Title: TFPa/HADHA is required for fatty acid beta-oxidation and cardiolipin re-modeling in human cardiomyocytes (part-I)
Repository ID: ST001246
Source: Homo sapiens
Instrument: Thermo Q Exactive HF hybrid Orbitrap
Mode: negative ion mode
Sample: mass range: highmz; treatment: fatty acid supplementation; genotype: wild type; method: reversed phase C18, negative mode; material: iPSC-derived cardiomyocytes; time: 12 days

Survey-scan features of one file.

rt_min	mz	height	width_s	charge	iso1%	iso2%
0.61	1536.9846	6.4e4	3	1	79	47
0.62	1546.0103	2.0e4	2	1	104	52
0.62	1876.2593	4.8e4	2	1	67	30
0.62	1560.0247	2.5e4	2	1	114	54
0.62	1911.2317	2.3e4	3	1	129	-
0.63	1535.9814	6.1e4	3	-	-	-
0.63	1875.2562	4.4e4	2	-	-	-
0.63	1913.2362	2.6e4	3	-	-	-
1.20	1438.8159	4.0e4	2	1	79	37
1.20	1416.8340	3.8e4	2	1	69	31
1.66	1589.0455	1.8e4	2	1	114	69
3.10	1319.0110	1.8e4	2	1	58	34
3.11	1389.9954	2.0e4	2	1	100	61
3.11	1278.0137	1.3e5	2	1	87	38
3.11	1284.0307	1.1e5	1	1	80	35
3.11	1360.0173	8.9e4	2	1	80	35
3.11	1202.0286	8.7e4	2	1	86	33
3.11	1366.0367	4.4e4	1	1	83	38
3.11	1584.2678	4.0e4	1	1	106	59
3.11	1324.0251	3.1e4	2	1	87	39
3.11	1502.2643	3.0e4	1	1	91	45
3.11	1295.9869	3.0e4	2	1	84	74
3.11	1442.0266	2.8e4	2	1	84	29
3.11	1465.9839	2.7e4	2	1	81	45
3.11	1383.9768	2.7e4	2	1	75	43
3.11	1318.0072	2.6e4	2	-	-	-
3.11	1262.0417	2.4e4	1	1	93	47
3.11	1590.2840	2.3e4	1	1	94	55
3.11	1242.0202	2.3e4	2	1	79	33
3.11	1217.7702	2.3e4	2	1	74	22
3.11	1508.2827	2.2e4	1	1	119	-
3.11	1241.7317	2.2e4	3	1	68	26
3.11	1377.9893	2.2e4	2	1	83	-
3.11	1666.2779	2.1e4	2	1	101	52
3.11	1690.2339	2.1e4	2	1	80	73
3.11	1354.0032	2.0e4	1	1	76	43
3.11	1406.0355	1.9e4	1	1	65	-
3.11	1213.9842	1.8e4	2	1	83	72
3.11	1299.9961	1.7e4	1	-	-	-
3.11	1379.9946	2.8e4	2	1	59	53
3.11	1472.0021	1.7e4	2	1	80	34
3.31	1215.6299	4.1e4	1	1	96	46
3.31	1247.3239	2.5e4	1	1	59	24
3.31	1209.5457	2.3e4	3	-	-	-
3.31	1517.4995	2.1e4	1	1	97	49
3.33	1219.6562	2.2e4	2	1	77	38
3.34	1818.7316	3.7e4	2	-	-	-
3.34	1871.7609	5.1e4	3	1	133	82
3.35	1785.7243	2.2e4	3	1	117	82
3.35	1833.7221	6.8e4	3	1	30	-
3.35	1247.3231	2.9e4	1	1	61	22
3.35	1517.5005	2.4e4	1	1	88	49
3.35	1210.5489	2.1e4	2	-	-	-
3.36	1215.6298	4.1e4	2	1	87	51
3.54	1657.9977	3.3e4	2	1	116	-
3.54	1583.9785	2.5e4	3	-	-	-
3.55	1584.9829	2.3e4	3	-	-	-
3.57	1559.9821	1.2e5	2	1	93	-
3.57	1641.9840	1.8e4	2	1	107	-
3.57	1617.9368	1.8e4	2	1	93	-
3.57	1638.0258	5.1e4	3	1	103	58
3.57	1660.0149	3.2e4	2	1	102	58
3.57	1707.9619	2.7e4	4	1	117	79
3.57	1749.9530	2.4e4	2	1	109	88
3.58	1667.9539	9.4e4	2	1	101	83
3.58	1406.9079	1.9e4	2	1	106	-
3.58	1692.0032	1.2e5	2	1	103	53
3.58	1476.9932	9.7e4	2	1	94	39
3.58	1631.9761	7.6e4	2	1	94	107
3.58	1694.9772	7.4e4	2	1	88	45
3.58	1713.9816	3.6e4	2	1	108	87
3.58	1774.0142	3.4e4	2	1	107	57
3.58	1685.9864	3.1e4	2	1	99	53
3.58	1729.9449	3.0e4	3	1	78	51
3.58	1689.9410	2.4e4	2	1	74	-
3.58	1625.9649	2.2e4	2	1	106	56
3.59	1654.9673	1.8e4	3	1	82	55
3.59	1558.9996	1.9e4	2	-	-	-
3.59	1251.7217	1.8e4	2	1	62	32
3.60	1636.0072	4.7e4	4	1	91	-
3.60	1689.9762	2.0e4	3	1	94	-
3.61	1607.9718	4.0e4	3	1	84	-
3.61	1452.9914	3.1e4	2	1	86	47
3.61	1671.9702	3.7e4	4	1	57	-
3.61	1430.9138	3.2e4	2	1	79	50
3.61	1535.9817	2.6e4	3	1	79	-
3.62	1614.0223	1.3e5	4	1	66	36
3.62	1408.9293	4.3e4	2	1	70	33
3.62	1747.9876	2.0e4	3	-	-	-
3.63	1646.9749	1.3e5	2	1	90	48
3.63	1637.9837	8.8e4	1	1	98	47
3.63	1382.9038	7.7e4	1	1	82	57
3.63	1513.9988	7.6e4	2	1	103	44
3.63	1726.0078	6.4e4	2	1	105	60
3.63	1659.9668	6.2e4	2	1	93	60
3.63	1665.9788	6.1e4	2	1	97	-
3.63	1577.9634	6.0e4	2	1	80	70
3.63	1719.9906	5.0e4	2	1	91	56
3.63	1540.2480	4.5e4	1	1	78	44
3.63	1629.9758	4.3e4	2	1	86	-
3.63	1681.9444	4.2e4	2	1	74	62
3.63	1539.7767	3.5e4	1	-	-	-
3.63	1268.8183	3.4e4	2	1	73	45
3.63	1701.9485	3.3e4	3	1	87	88
3.63	1340.8603	3.2e4	2	1	100	51
3.63	1728.9817	3.0e4	1	1	85	-
3.63	1293.8435	2.8e4	1	1	88	43
3.63	1605.9546	2.4e4	3	1	102	-
3.63	1741.9781	2.2e4	2	1	95	-
3.63	1416.0425	2.1e4	2	1	95	44
3.63	1541.7834	2.0e4	1	-	-	-
3.63	1663.9393	1.8e4	2	1	71	-
3.63	1640.9554	1.7e4	2	-	-	-
3.63	1626.0136	6.6e4	2	1	87	48
3.63	1641.9358	2.9e4	2	1	79	-
3.63	1711.9874	2.5e4	2	1	100	-
3.63	1748.9887	2.1e4	3	1	97	96
3.63	1487.9817	1.8e4	1	1	71	35
3.63	1649.9944	3.7e4	3	-	-	-
3.63	1629.0288	1.8e4	2	-	-	-
3.63	1676.0325	1.7e4	1	1	80	-
3.66	1331.7124	4.1e4	2	1	67	-
3.66	1227.6643	3.9e4	2	-	-	-
3.66	1235.6919	3.1e4	3	-	-	-
3.66	1960.1933	3.1e4	2	-	-	-
3.66	1962.1995	2.4e4	2	1	51	21
3.66	1265.6746	1.9e4	2	-	-	-
3.66	1938.2106	1.9e4	2	1	121	69
3.67	1225.6634	6.7e4	2	1	72	-
3.67	1271.6889	4.1e4	2	1	71	-
3.67	1961.1963	3.4e4	2	-	-	-
3.67	1252.6787	2.7e4	2	1	70	28
3.67	1228.6656	2.0e4	2	1	37	20
3.67	1211.6659	2.2e4	2	1	66	33
3.67	1236.6955	2.0e4	3	-	-	-
3.68	1613.0159	3.3e4	2	1	92	-
3.72	1354.7877	4.1e4	2	1	73	29
3.72	1700.0231	3.2e4	2	1	85	73
3.72	1588.0121	2.4e4	2	1	86	-
3.72	1566.0315	2.4e4	2	1	94	-
3.72	1213.7459	2.3e4	2	1	68	26
3.72	1674.0036	1.9e4	3	-	-	-
3.73	1678.0468	2.3e4	2	1	113	-
3.73	1671.9859	1.7e4	2	1	94	-
3.73	1592.0454	8.5e4	2	1	94	49
3.73	1614.0279	8.2e4	2	1	92	-
3.73	1638.0267	6.5e4	2	1	90	73
3.73	1662.0268	1.9e4	2	1	92	77
3.73	1696.0058	1.9e4	2	1	96	76
3.74	1970.2134	6.3e4	3	1	114	-
3.74	1695.8599	2.3e4	2	1	109	67
3.74	1472.3477	2.0e4	2	2	160	-
3.75	1949.2353	5.0e4	3	-	-	-
3.75	1332.6870	4.0e4	3	1	67	28
3.75	1354.6709	2.3e4	3	1	49	-
3.75	1376.6633	1.7e4	1	1	83	-
3.75	1280.6627	1.7e4	2	-	-	-
3.75	1265.6719	1.7e4	2	-	-	-
3.76	1948.2302	4.6e4	3	-	-	-
3.76	1267.6223	3.7e4	3	-	-	-
3.76	1205.1910	3.4e4	2	2	102	-
3.76	1560.9626	3.2e4	2	2	141	-
3.76	1269.6183	2.9e4	3	1	74	-
3.76	1589.9289	2.3e4	2	2	147	-
3.76	1644.9370	2.2e4	2	1	96	53
3.76	1243.6783	2.2e4	2	1	117	-
3.76	1615.9446	1.9e4	2	-	-	-
3.76	1790.0276	1.9e4	2	1	93	-
3.76	1794.0389	1.8e4	2	-	-	-
3.76	1242.1516	1.8e4	2	-	-	-
3.76	1301.7000	1.3e5	3	1	69	-
3.76	1249.6806	1.2e5	3	1	68	22
3.76	1739.0558	9.4e4	2	2	196	-
3.76	1271.6630	7.6e4	3	1	69	36
3.76	1294.6492	5.9e4	3	1	64	42
3.76	1223.1782	5.2e4	2	1	84	33
3.76	1278.6771	4.9e4	3	-	-	-
3.76	1728.0639	3.9e4	2	2	214	-
3.76	1215.1956	3.9e4	2	2	88	-
3.76	1253.6340	3.8e4	3	1	64	-
3.76	1207.6249	3.7e4	3	1	77	-
3.76	1313.6523	3.6e4	3	1	72	-
3.76	1383.7069	3.5e4	3	-	-	-
3.76	1750.0470	3.4e4	2	2	199	-
3.76	1202.6689	3.3e4	2	2	93	-
3.76	1224.6753	3.2e4	2	-	-	-
3.76	1950.2400	3.2e4	3	1	44	-
3.76	1210.1690	3.0e4	2	1	117	-
3.76	1221.1581	3.0e4	2	1	86	-
3.76	1233.1729	2.6e4	2	1	101	-
3.76	1798.0142	2.5e4	2	1	74	88
3.76	1339.6999	2.2e4	3	-	-	-
3.76	1263.6882	2.1e4	2	-	-	-
3.76	1232.1545	2.0e4	2	-	-	-
3.76	1779.0270	2.0e4	2	2	129	-
3.76	1619.9221	2.0e4	3	1	105	-
3.76	1663.4170	2.0e4	2	-	-	-
3.76	1761.0390	2.0e4	1	-	-	-
3.76	1288.6907	1.9e4	2	-	-	-
3.76	1799.5201	1.8e4	2	2	126	-
3.76	1286.6579	1.8e4	2	-	-	-
3.76	1630.9255	1.8e4	2	1	118	-
3.76	1683.9022	1.8e4	2	1	83	96
3.76	1329.6181	1.7e4	3	1	81	-
3.76	1232.6527	7.7e4	2	-	-	-
3.76	1994.2134	4.3e4	3	1	83	-
3.76	1397.7218	4.0e4	3	1	66	-
3.76	1258.6768	3.7e4	2	1	55	-
3.76	1204.1959	3.6e4	2	2	76	-
3.76	1768.0338	3.3e4	2	2	149	-
3.76	1319.6927	2.8e4	2	1	50	-
3.76	1633.4370	2.6e4	2	1	80	48
3.76	1246.1880	2.4e4	2	2	76	-
3.76	1375.6667	2.1e4	3	1	88	68
3.76	1661.9104	2.1e4	3	1	89	69
3.76	1309.6992	2.1e4	3	1	78	-
3.76	1621.4327	2.0e4	2	2	104	-
3.76	1340.6695	1.9e4	3	-	-	-
3.76	1821.0098	1.9e4	2	2	158	-
3.76	1616.4527	1.8e4	2	-	-	-
3.76	1803.0299	1.8e4	2	2	125	-
3.76	1275.6709	1.8e4	1	2	93	-
3.76	1257.1786	1.8e4	2	1	86	-
3.76	1241.6760	5.8e4	2	1	63	-
3.76	1832.5102	2.2e4	2	2	117	-
3.76	1225.6400	2.1e4	3	1	64	47
3.76	1316.6390	2.1e4	3	1	84	-
3.76	1214.1656	1.9e4	2	-	-	-
3.77	1810.5191	2.8e4	2	2	122	-
3.77	1761.5392	2.8e4	2	2	127	-
3.77	1798.5127	2.4e4	2	-	-	-
3.77	1239.7085	1.8e4	3	-	-	-
3.77	1231.6504	9.8e4	2	-	-	-
3.77	1223.6752	4.6e4	2	-	-	-
3.77	1516.8409	4.0e4	3	1	73	45
3.77	1353.6697	3.3e4	3	-	-	-
3.77	1217.6514	3.3e4	3	1	70	-
3.77	1287.6827	2.8e4	2	-	-	-
3.77	1384.7102	2.1e4	3	-	-	-
3.77	1299.6543	1.9e4	3	1	70	-
3.77	1359.6768	1.8e4	3	1	88	91
3.77	1291.6736	9.8e4	3	1	64	61
3.77	1317.7289	6.6e4	3	-	-	-
3.77	1277.6734	6.4e4	3	-	-	-
3.77	1331.6854	5.2e4	3	-	-	-
3.77	1323.6829	3.3e4	3	1	60	-
3.77	1318.6854	3.2e4	3	-	-	-
3.77	1279.6759	2.9e4	3	-	-	-
3.77	1212.1783	2.9e4	2	1	65	-
3.77	1216.6853	2.9e4	2	-	-	-
3.77	1307.6394	2.8e4	3	1	63	-
3.77	1373.6811	2.8e4	3	1	61	-
3.77	1922.2146	2.4e4	2	1	108	69
3.77	1253.1507	2.4e4	2	1	77	-
3.77	1251.6285	2.1e4	3	-	-	-
3.77	1289.6137	2.0e4	3	-	-	-
3.77	1612.9267	1.9e4	2	-	-	-
3.77	1644.4341	1.9e4	3	1	101	-
3.77	1619.4234	1.8e4	2	1	118	-
3.77	1395.6580	1.8e4	3	1	96	-
3.77	1592.9490	1.8e4	2	-	-	-
3.77	1352.6057	1.7e4	2	-	-	-
3.77	1337.6988	7.0e4	3	1	75	-
3.77	1303.7108	3.6e4	3	-	-	-
3.77	1944.1981	3.1e4	2	1	123	83
3.77	1615.4500	2.3e4	2	-	-	-
3.77	1268.6246	2.3e4	3	-	-	-
3.77	1371.6218	1.8e4	3	-	-	-
3.77	1547.9520	1.8e4	1	2	129	-
3.83	1259.7259	2.9e4	3	1	73	-
3.83	1571.9516	2.3e4	2	1	88	66
3.83	1595.9889	2.1e4	1	1	95	57
3.83	1535.9739	1.8e4	2	1	88	94
3.83	1464.0678	1.9e4	2	1	93	54
3.84	1645.9981	4.4e4	2	1	111	-
3.84	1621.9669	4.1e4	2	-	-	-
3.84	1585.9901	3.5e4	2	1	97	-
3.85	1649.9919	4.4e4	3	-	-	-
3.85	1622.9703	3.6e4	3	-	-	-
3.85	1579.9757	2.5e4	3	1	59	-
3.85	1408.9226	2.4e4	2	1	86	55
3.85	1628.0295	2.1e4	2	1	102	-
3.85	1514.0854	2.0e4	2	1	90	43
3.85	1696.0321	7.9e4	2	1	88	74
3.85	1699.0068	7.2e4	2	1	93	55
3.85	1671.9862	6.6e4	2	1	83	79
3.85	1666.0634	5.5e4	2	1	76	54
3.85	1722.0450	4.4e4	2	1	97	65
3.85	1636.0081	4.2e4	2	1	108	62
3.85	1662.0196	3.1e4	2	1	96	-
3.85	1726.0309	3.1e4	2	1	56	84
3.85	1718.0164	2.7e4	2	1	92	65
3.85	1690.0222	2.7e4	2	1	92	-
3.85	1711.9961	2.5e4	2	1	84	66
3.85	1733.9729	2.1e4	3	1	80	-
3.85	1778.0428	2.0e4	2	1	112	-
3.87	1674.9978	4.6e4	4	1	99	-
3.87	1694.0129	2.0e4	2	1	92	-
3.87	1313.7498	1.9e4	2	1	82	45
3.87	1754.0251	1.9e4	2	-	-	-
3.88	1540.0097	9.6e4	2	1	94	-
3.88	1672.0237	6.5e4	3	1	78	-
3.88	1612.0059	3.2e4	2	1	86	-
3.88	1709.9690	2.3e4	2	-	-	-
3.88	1270.8346	2.4e4	3	-	-	-
3.88	1748.0058	2.0e4	2	1	68	70
3.89	1692.0381	1.7e4	1	-	-	-
3.90	1627.9861	4.8e4	3	-	-	-
3.90	1418.0542	3.5e4	3	-	-	-
3.90	1948.2239	3.1e4	2	1	107	105
3.90	1479.9849	2.4e4	15	-	-	-
3.90	1651.0084	1.2e5	3	-	-	-
3.90	1926.2430	6.9e4	2	1	106	77
3.90	1544.7442	5.0e4	2	2	145	-
3.90	1342.8744	2.9e4	3	1	125	57
3.90	1545.4134	2.7e4	2	-	-	-
3.90	1544.2806	1.4e5	2	1	93	45
3.90	1384.9193	8.4e4	3	1	92	62
3.90	1583.0017	7.4e4	2	1	52	24
3.90	1235.7251	4.1e4	3	1	81	-
3.90	1644.9856	2.8e4	2	1	139	-
3.90	1579.0212	2.3e4	2	-	-	-
3.90	1379.9914	2.1e4	9	-	-	-
3.90	1667.9782	2.0e4	3	-	-	-
3.90	1473.4585	1.9e4	2	-	-	-
3.90	1659.9847	1.9e4	1	1	92	87
3.90	1664.9977	7.3e4	3	-	-	-
3.90	1730.0325	6.2e4	4	1	91	55
3.90	1634.0064	6.0e4	3	1	101	-
3.90	1724.0160	5.9e4	3	1	89	-
3.90	1544.3463	5.6e4	1	2	217	-
3.90	1295.8628	3.6e4	3	1	93	52
3.90	1544.6771	3.5e4	2	-	-	-
3.90	1419.0618	3.3e4	2	1	43	-
3.90	1527.4937	3.3e4	1	-	-	-
3.90	1560.8612	3.2e4	1	-	-	-
3.90	1528.4728	3.0e4	1	-	-	-
3.90	1858.3026	2.5e4	2	1	115	88
3.90	1203.7354	1.8e4	2	-	-	-
3.90	1271.8350	1.8e4	3	-	-	-
3.91	1546.2342	3.7e4	2	-	-	-
3.91	1745.9992	1.9e4	3	1	106	-
3.92	1663.9927	7.1e4	3	-	-	-
3.92	1670.0094	6.3e4	3	1	87	-
3.92	1685.9761	3.8e4	3	1	81	-
3.92	1628.9981	2.6e4	3	-	-	-
3.92	1609.9881	2.5e4	3	1	70	-
3.92	1705.9657	2.4e4	2	1	139	101
3.92	1683.9499	1.8e4	1	1	61	-
3.92	1407.0074	9.2e4	2	1	76	39
3.92	1733.0083	2.4e4	1	-	-	-
3.92	1753.0157	2.1e4	1	1	62	-
3.92	1602.0067	6.6e4	3	1	105	-
3.92	1489.0125	2.2e4	1	1	94	-
3.93	1259.7061	2.1e4	2	1	68	-
3.94	1734.0298	1.2e5	1	1	94	56
3.94	1709.9813	6.6e4	2	1	94	84
3.94	1674.0088	5.6e4	2	1	101	-
3.94	1223.7271	4.6e4	2	1	58	25
3.94	1757.0062	3.7e4	4	1	53	-
3.94	1702.0412	3.7e4	3	1	102	-
3.94	1749.9922	3.2e4	2	1	84	-
3.94	1771.9682	2.5e4	4	1	88	-
3.94	1791.9777	2.3e4	2	1	103	107
3.94	1575.0082	2.0e4	1	1	102	-
3.94	1810.0188	1.9e4	2	1	100	-
3.94	1493.0066	7.7e4	2	1	89	46
3.94	1688.0078	6.4e4	3	-	-	-
3.94	1832.0045	1.8e4	1	-	-	-
3.95	1644.0718	1.1e5	2	1	82	78
3.95	1814.0145	1.1e5	3	1	95	66
3.95	1604.0239	1.0e5	3	1	72	-
3.95	1689.0129	6.7e4	8	-	-	-
3.95	1835.9905	6.4e4	3	1	77	57
3.95	1728.0284	5.5e4	3	1	71	-
3.95	1897.0129	3.9e4	3	-	-	-
3.95	1629.7868	3.4e4	2	2	132	-
3.95	1629.0326	2.9e4	5	-	-	-
3.95	1631.2487	2.7e4	2	-	-	-
3.95	1877.9808	2.6e4	3	-	-	-
3.95	1905.0104	2.1e4	4	-	-	-
3.96	1730.0774	1.2e5	2	1	97	-
3.96	1716.3187	6.6e4	2	1	95	-
3.96	1716.2581	6.4e4	2	1	90	-
3.96	1753.9940	5.9e4	3	1	96	84
3.96	1583.0474	5.2e4	2	1	42	-
3.96	1631.3011	4.7e4	2	1	56	-
3.96	1842.0058	3.9e4	4	1	91	-
3.96	1733.0840	3.5e4	1	-	-	-
3.96	1904.0342	3.4e4	5	-	-	-
3.96	1712.0035	3.1e4	1	-	-	-
3.96	1671.0801	3.0e4	1	-	-	-
3.96	1773.9752	2.5e4	4	-	-	-
3.96	1661.0737	2.4e4	2	-	-	-
3.96	1800.9980	2.1e4	5	-	-	-
3.96	1715.7629	6.8e4	2	1	92	-
3.96	1465.9940	4.3e4	2	1	80	36
3.96	1808.0100	4.0e4	3	-	-	-
3.96	1723.0522	2.8e4	1	-	-	-
3.96	1873.9747	2.0e4	3	-	-	-
